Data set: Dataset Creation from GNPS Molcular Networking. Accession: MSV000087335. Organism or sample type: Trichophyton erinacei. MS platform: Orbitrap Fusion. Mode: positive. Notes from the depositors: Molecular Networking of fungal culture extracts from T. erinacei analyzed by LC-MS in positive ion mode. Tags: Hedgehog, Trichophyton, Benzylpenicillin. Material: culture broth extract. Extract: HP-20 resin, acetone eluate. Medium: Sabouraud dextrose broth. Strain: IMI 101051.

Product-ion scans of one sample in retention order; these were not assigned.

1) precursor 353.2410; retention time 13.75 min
240.1521 100
335.2050 18
241.0500 18
154.1371 12
268.0510 9

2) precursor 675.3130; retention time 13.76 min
657.2500 100
658.2491 57
647.3050 52
562.2910 41
648.3461 40
656.3000 35
631.1180 33
576.1141 25
377.1551 24
479.1941 24
640.1100 24
609.1721 20
629.2131 19
506.1400 19
510.2101 19
544.1691 18
533.1401 17
642.8290 17
661.6180 17
639.1240 16
638.2300 16
646.3030 16
431.1290 16
488.2030 14
599.1130 12
612.2321 12
560.1600 12
645.1730 11
608.1610 11
309.1880 11
519.3351 11
508.1951 10
443.2971 10
504.2101 10
604.2681 9
493.3150 9

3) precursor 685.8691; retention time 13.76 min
677.4041 100
668.3490 27
676.7521 22
610.7850 13
580.1910 12
470.1451 12
661.7430 12
620.6030 10
560.2040 10
633.2520 10
501.1750 8
387.2510 8
587.8800 8
283.0120 8
438.5210 7
647.9810 7
624.8820 7
455.2050 6
221.0861 6
294.2710 6
635.2480 6
238.9710 6
514.2410 6
520.2060 5
565.0840 5
506.5001 5
395.0740 5
375.1390 5
507.1360 5
458.1520 4
446.7080 4
641.6880 4
602.1070 4
655.1661 4
614.6610 4
310.1940 3

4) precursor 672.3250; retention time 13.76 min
654.3060 100
644.3810 76
655.2921 27
559.2701 26
645.3840 18
601.2891 12
502.2211 10
627.2930 8
431.2391 8
318.1641 7
457.2731 7
488.2331 7
474.2491 5
573.3851 5
541.2501 4
560.2850 4
403.2150 4
335.1530 4
525.3560 4
597.2640 3
531.2751 3

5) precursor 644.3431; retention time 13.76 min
570.2770 100
627.3251 79
514.2770 69
457.2131 65
601.3190 63
559.2311 33
628.3240 28
599.2991 24
571.3201 20
429.2711 18
573.3531 17
602.4120 13
515.1600 13
458.1600 12
626.2401 12
335.1790 11
542.2541 11
560.1791 10
344.1450 9
531.3060 7
488.3361 7
502.4181 6
600.2161 6
459.9501 5
318.3900 4
583.2161 4
505.2401 4
431.1850 4
386.1910 4
273.1200 3
574.3570 3
532.2421 3
543.2380 3

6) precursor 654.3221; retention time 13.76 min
636.2960 100
626.2720 94
377.1631 93
507.2361 68
625.3691 62
467.3200 56
506.1781 54
396.2321 53
627.3210 47
637.3201 45
541.3550 42
524.2630 38
449.1641 36
496.2510 36
612.3281 29
569.0721 28
378.1820 28
468.3440 27
542.3130 27
320.0400 26
611.2601 24
508.1820 23
535.2141 23
512.3121 21
497.2980 21
597.3281 18
453.1900 18
397.0760 16
340.1541 16
583.2090 14
425.1900 14
365.1540 14
368.1880 14
555.2550 12
385.1281 12
336.0110 12

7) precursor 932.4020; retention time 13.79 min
495.2131 100
552.2560 55
762.3511 47
721.2451 23
763.3591 21
496.2211 19
382.1390 14
553.1671 14
551.2421 10
914.3781 10
703.2631 8
722.2370 7
819.3591 5
896.3871 4
915.3160 4
744.2891 3
438.1320 3
497.2281 3

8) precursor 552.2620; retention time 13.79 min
382.1601 100
212.1470 61
534.1960 38
495.2241 33
383.2531 26
438.1151 18
381.1501 13
535.2991 10
266.0521 9
213.1471 9
496.2330 5
269.1631 5
523.3610 4
439.0410 4
494.1930 3
517.2070 3

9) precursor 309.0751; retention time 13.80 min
281.0800 100
299.1230 26
282.0451 13
261.0871 11
300.0781 4

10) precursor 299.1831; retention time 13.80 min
140.1420 100
271.0891 69
253.1861 67
252.1060 46
282.1181 43
280.1790 38
243.1821 38
200.1731 34
244.1110 34
281.1241 29
240.8391 28
214.1511 28
257.0490 28
272.0620 27
227.0791 27
213.1360 26
254.0261 23
258.0681 22
154.0710 19
167.9820 19
170.1441 19
228.9440 18
267.0951 17
239.1441 17
108.0640 16
185.1450 16
217.0261 15
187.0741 15
198.0871 14
231.1120 14
214.9760 14
204.2110 14
231.9850 14
139.0771 13
146.1660 13
237.0430 13

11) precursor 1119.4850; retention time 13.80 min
739.3151 100
740.3840 17
761.3311 12
381.2331 9
818.4061 6
438.2031 6
569.2711 5
353.2120 4
762.3401 4

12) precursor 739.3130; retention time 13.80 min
438.1991 100
569.2640 81
302.1341 66
353.2321 49
381.2120 32
410.2220 28
570.2861 19
439.2531 18
551.2451 17
359.1641 17
420.2431 15
303.0591 12
626.3641 10
382.1241 9
392.2401 8
411.2031 7
268.1601 7
354.1781 6
325.1530 6
721.4750 5
278.1300 5
296.1641 5
421.2201 5
646.2411 5
393.1971 4
552.2291 4
482.2280 4
664.2850 4
533.3200 4
722.2680 4
365.1710 4
571.2941 3

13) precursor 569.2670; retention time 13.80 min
359.0710 100
482.1480 65
302.1261 51
551.1990 39
360.1451 28
188.9861 26
381.2020 10
284.0700 9
494.4100 7
466.1780 7
397.2910 6
285.0870 6
540.8750 5
483.1880 5
398.4670 5
190.0160 4
552.3570 4

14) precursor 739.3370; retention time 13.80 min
438.2310 100
302.1431 67
569.2200 66
353.2471 48
381.2121 39
551.2410 31
439.1701 23
570.2081 22
410.2251 19
359.1761 14
420.2900 13
302.9831 9
626.2650 8
365.2081 8
278.0910 7
411.3100 7
552.1661 7
366.1821 7
354.2001 7
721.3831 7
268.2201 6
280.1090 5
325.1240 5
664.1830 4
483.4331 4
523.3210 4
436.9341 4
533.2460 4
703.1210 3
494.1500 3

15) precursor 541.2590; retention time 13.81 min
523.2191 100
513.2411 44
524.2311 26
426.2071 17
514.2231 16
397.1841 12
522.0101 9
495.1970 8
492.9650 6
411.0500 5
496.1230 5
299.3081 4
383.2660 4
454.9950 4
428.8260 3
506.1300 3
470.7731 3
395.0831 3

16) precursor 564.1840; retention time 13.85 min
518.1770 100
536.2170 93
302.0751 57
546.1680 47
399.1330 38
245.0651 31
519.1860 29
320.1031 28
284.0891 23
417.1541 16
547.1610 16
400.0550 12
274.1330 12
537.1970 12
235.1111 10
303.1151 10
535.5491 6
418.0851 5
371.1811 5
545.1721 4
256.2231 4
321.0391 3
285.0401 3

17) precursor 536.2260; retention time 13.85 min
519.1411 100
417.1111 71
518.1660 55
520.2001 33
371.1351 26
235.0821 20
389.1991 11
418.0860 10
447.1880 7
491.1360 7
473.1550 6
302.0611 5
422.1040 4
372.2211 4
490.1850 4
245.1121 3

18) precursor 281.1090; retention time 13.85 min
235.1211 100
166.1091 19
263.0851 18
236.0321 14
120.0931 7

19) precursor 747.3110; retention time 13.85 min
729.2980 100
719.3491 88
728.2930 48
730.2421 38
634.2530 24
718.3171 23
703.2891 19
720.3741 18
710.4921 16
635.2441 15
702.1520 14
399.0540 14
649.2761 13
650.4250 12
712.4110 12
692.3611 12
701.3641 11
711.2601 11
662.1411 10
633.2900 10
445.1950 10
436.2761 10
631.2130 9
520.2340 9
276.7701 9
475.5811 9
616.4341 8
446.1960 8
547.1570 8
683.1230 8
704.3860 8
337.1221 7
556.1711 7
380.0171 7
632.3091 7
675.4320 7

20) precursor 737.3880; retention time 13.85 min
550.3350 100
467.1811 69
437.2121 40
663.3450 32
468.2010 25
720.2830 22
482.3011 19
652.3791 18
551.2510 17
454.2861 14
664.3810 14
606.2731 14
436.1801 12
623.1940 11
624.3240 10
483.3051 9
537.2220 8
721.3140 8
385.1540 7
353.1301 6
480.3600 6
636.5291 6
668.1270 6
565.3921 6
653.4520 6
465.2480 5
438.1850 5
718.3831 5
522.2360 5
692.3570 5
513.0731 5
362.0710 4
504.3300 4
622.3720 4
481.5901 4
666.1670 4

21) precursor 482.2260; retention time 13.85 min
454.2640 100
436.2761 73
464.2090 46
455.2000 32
369.1010 25
465.2751 23
367.1331 22
312.0201 19
437.3351 18
385.1421 14
370.0970 14
230.9630 11
169.2100 10
197.1291 9
453.3560 9
352.2590 9
368.3701 8
407.0330 7
386.2201 7
285.9841 6
438.0341 6
409.2720 5
297.1960 5
254.2600 5
380.8251 5
383.2030 4
341.1230 4
410.7691 4
170.0600 4
293.8710 3
456.2960 3

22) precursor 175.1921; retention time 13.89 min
133.1251 100
119.1341 86
105.1081 38
147.1731 35
81.0561 32
95.1141 23
93.1141 6
91.0971 3

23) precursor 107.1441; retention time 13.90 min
79.0101 100
91.0651 21
80.0661 4

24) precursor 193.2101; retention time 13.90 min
175.0901 100
105.1131 40
107.0831 28
133.1111 13
119.1331 9
87.0751 7
175.7910 5

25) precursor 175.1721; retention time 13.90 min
133.0731 100
119.0821 97
105.0720 57
147.1121 38
81.0781 29
95.0711 16
120.0311 6
93.1061 5
134.0291 5
91.0611 3
148.1181 3
83.0740 3

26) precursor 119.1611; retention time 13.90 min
91.0071 100

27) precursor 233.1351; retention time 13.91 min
205.1831 100
206.0981 30
191.0920 11
215.1181 9
207.0531 8
173.0631 7
188.1861 6
191.9301 6
150.9401 5
204.0141 5
216.1911 5
186.1431 5
214.1161 4
176.1241 4
158.8991 4
175.0840 4
190.2050 3

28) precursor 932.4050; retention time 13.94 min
495.2451 100
552.2430 60
762.3691 50
721.3240 28
496.2180 23
763.3751 21
553.2220 18
382.2701 14
914.4011 11
819.4080 10
722.2781 9
551.2671 9
703.3331 8
818.4230 5
820.3961 5
745.3091 5
693.3431 5
664.2291 4
523.2200 3

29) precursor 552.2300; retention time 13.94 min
382.2440 100
212.0801 53
534.2560 27
495.2780 23
381.4191 16
535.2530 13
266.1420 9
523.2490 9
383.1840 7
438.2010 7
496.2681 6
213.1050 6
248.0821 5
284.1960 5
269.1790 5
517.2471 3
420.1421 3

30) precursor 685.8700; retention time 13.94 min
677.3440 100
655.3721 23
676.5801 16
642.0391 10
538.7120 9
633.2590 9
500.8250 8
663.7420 7
283.1590 7
339.3660 6
603.6200 6
503.2411 6
316.0201 5
426.2720 5
294.1590 5
357.0240 4
469.3070 4
624.3320 4
382.0410 4
615.4100 4
518.2390 4
514.1980 3
537.3580 3
558.1671 3
621.3420 3

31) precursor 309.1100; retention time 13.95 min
281.0211 100
299.0861 26
282.0511 17
261.0491 11
300.1291 6
233.0631 3

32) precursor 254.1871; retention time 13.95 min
209.1891 100
155.1871 69
185.0541 54
183.0561 21
86.0581 16
210.1030 16
140.1871 12
186.0771 10
141.1151 9
226.1121 9
237.1631 7
212.1740 7
113.9450 4
227.1521 4
156.1190 4
127.0301 3

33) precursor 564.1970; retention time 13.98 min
518.1960 100
536.2200 98
546.1891 53
302.0891 52
519.1951 35
399.1291 33
245.0931 28
320.0861 23
284.1250 19
537.1210 16
417.1241 16
547.1801 16
274.0901 15
400.0990 11
303.1331 8
545.2781 7
235.1441 7
285.0061 5
535.1490 5
321.0981 4
371.1261 4
246.0011 4
256.1221 4
203.1090 3
450.0670 3

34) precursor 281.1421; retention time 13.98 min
235.1051 100
166.0561 19
236.0251 15
263.0331 15
120.0731 8

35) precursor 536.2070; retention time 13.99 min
519.1541 100
417.1100 73
518.1741 49
371.1181 44
520.1201 35
389.0770 14
235.1750 14
417.9821 9
372.1021 8
245.0751 7
447.1511 7
292.1721 7
302.1951 7
422.0521 6
491.1710 6
236.0400 5
473.0901 5
377.0041 4
500.0760 4
345.1840 3

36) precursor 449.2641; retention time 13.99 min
318.1431 100
279.1490 88
171.1091 23
431.2071 18
336.1721 18
403.2121 16
319.1660 14
280.0950 12
290.1480 7
143.0821 4
205.1151 4
432.2050 4
346.1260 3
404.2261 3

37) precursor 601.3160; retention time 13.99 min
573.3030 100
574.2971 31
488.2500 20
583.3010 18
431.2131 9
489.2191 6
318.1620 6
403.1991 5
584.2841 5
556.2480 5

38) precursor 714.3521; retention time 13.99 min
686.3741 100
696.3311 74
687.3661 35
601.3221 34
436.2180 33
697.3391 29
544.2961 16
431.2041 16
602.3361 11
669.3721 10
695.3281 8
545.2820 8
432.3370 8
437.2590 7
583.3930 7
499.2681 6
516.2610 5
567.3041 5
685.3071 4
527.3400 4
670.3871 4
573.2090 4
500.1471 4
318.1060 4
657.4100 3
249.2261 3

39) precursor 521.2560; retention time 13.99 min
493.2321 100
503.2000 39
504.2691 26
494.2281 22
422.1731 17
408.1161 14
379.1830 14
419.1971 10
475.2100 10
434.1920 9
476.2180 8
325.2250 7
320.0001 6
447.1761 6
492.2880 6
448.2021 6
502.2761 6
348.1870 4
458.1620 4
251.1721 4
380.1511 4
452.2310 4
435.3061 3
478.2310 3
505.2691 3
169.2011 3

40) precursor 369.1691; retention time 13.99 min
169.1051 100
197.1211 92
254.1190 27
272.1471 19
297.1591 18
341.1741 11
198.1511 11
340.2220 10
294.2101 8
255.0840 8
170.0540 7
270.1060 3
298.2531 3
